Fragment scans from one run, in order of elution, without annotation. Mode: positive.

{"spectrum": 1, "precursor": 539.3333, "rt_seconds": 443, "m_z": [122.0914, 232.1432, 252.1345, 258.1544, 441.2183, 497.2801, 498.2798, 499.2864, 537.4179, 539.3349], "i": [10, 9, 9, 10, 37, 100, 72, 16, 12, 45]}

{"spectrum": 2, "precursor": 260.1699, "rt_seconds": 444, "m_z": [146.0605, 147.0689, 158.0577, 162.0603, 175.0629, 176.0671, 186.0562, 188.0721, 189.0748, 258.1465], "i": [22, 9, 10, 7, 100, 15, 24, 10, 18, 7]}

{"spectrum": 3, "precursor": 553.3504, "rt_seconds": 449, "m_z": [202.1059, 298.3469, 365.1445, 441.2140, 497.2748, 498.2767, 499.2774, 550.6272, 551.4741, 551.6445], "i": [8, 19, 8, 13, 98, 28, 9, 100, 22, 40]}

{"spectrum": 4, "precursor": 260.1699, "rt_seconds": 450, "m_z": [146.0597, 147.0692, 148.0711, 159.0664, 175.0631, 176.0710, 186.0566, 188.0705, 189.0728, 258.1546], "i": [38, 27, 14, 15, 100, 24, 49, 28, 9, 10]}

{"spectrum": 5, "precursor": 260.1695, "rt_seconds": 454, "m_z": [146.0579, 147.0675, 148.0786, 162.0556, 175.0627, 176.0685, 186.0547, 188.0699, 189.0886, 258.1454], "i": [15, 25, 8, 5, 100, 15, 36, 29, 10, 9]}

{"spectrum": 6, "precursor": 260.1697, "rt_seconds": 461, "m_z": [133.0534, 146.0593, 147.0702, 159.0675, 175.0652, 176.0689, 186.0565, 188.0719, 189.0755, 258.1539], "i": [21, 40, 38, 22, 100, 17, 31, 26, 25, 23]}

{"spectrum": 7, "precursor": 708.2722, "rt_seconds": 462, "m_z": [299.0275, 317.0417, 383.0854, 433.1209, 651.2052, 653.2040, 667.2378, 668.2396, 669.2319, 670.2402], "i": [11, 10, 22, 13, 22, 9, 100, 57, 58, 13]}

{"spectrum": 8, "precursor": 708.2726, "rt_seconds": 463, "m_z": [299.0329, 333.0596, 383.0854, 651.2007, 653.2007, 667.2367, 668.2396, 669.2319, 670.2335, 685.2412], "i": [7, 10, 7, 13, 8, 100, 41, 43, 12, 8]}

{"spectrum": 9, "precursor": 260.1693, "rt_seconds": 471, "m_z": [118.0613, 147.0704, 159.0695, 175.0627, 176.0664, 186.0588, 188.0707, 198.0937, 258.1520, 260.1655], "i": [4, 9, 7, 53, 6, 6, 14, 4, 5, 100]}

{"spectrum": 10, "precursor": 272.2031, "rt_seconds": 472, "m_z": [159.0687, 172.0741, 175.0641, 176.0638, 184.0727, 185.0842, 186.0847, 189.0751, 198.0937, 270.1868], "i": [37, 34, 34, 22, 63, 100, 25, 23, 37, 99]}

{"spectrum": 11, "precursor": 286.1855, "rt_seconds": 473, "m_z": [146.0607, 147.0743, 174.0497, 175.0633, 176.0685, 186.0566, 187.0597, 188.0727, 202.0855, 286.1817], "i": [11, 12, 21, 52, 12, 89, 21, 21, 9, 100]}

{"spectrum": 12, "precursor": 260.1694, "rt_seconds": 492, "m_z": [146.0610, 147.0644, 159.0667, 175.0625, 176.0672, 186.0561, 188.0717, 202.0970, 258.1523, 260.1656], "i": [8, 18, 7, 58, 6, 20, 15, 7, 18, 100]}

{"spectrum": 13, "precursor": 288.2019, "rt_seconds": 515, "m_z": [117.0591, 146.0595, 175.0648, 176.0805, 186.0543, 187.0644, 188.0724, 189.0837, 200.0720, 286.1805], "i": [19, 19, 87, 16, 100, 16, 32, 14, 12, 81]}

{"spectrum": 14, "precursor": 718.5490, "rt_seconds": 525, "m_z": [161.1204, 239.2639, 265.2496, 282.2666, 287.0495, 313.2780, 575.5150, 577.5150, 578.5222, 579.5252], "i": [8, 8, 14, 12, 9, 10, 16, 100, 36, 9]}

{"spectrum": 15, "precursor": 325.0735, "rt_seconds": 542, "m_z": [120.0443, 144.0462, 146.0259, 172.0434, 180.0483, 190.0347, 191.0345, 239.9374, 321.8806, 325.0740], "i": [21, 17, 68, 36, 23, 100, 12, 11, 12, 17]}

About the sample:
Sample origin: Pseudomonas aeruginosa
Instrument: microTOF LC
Sample: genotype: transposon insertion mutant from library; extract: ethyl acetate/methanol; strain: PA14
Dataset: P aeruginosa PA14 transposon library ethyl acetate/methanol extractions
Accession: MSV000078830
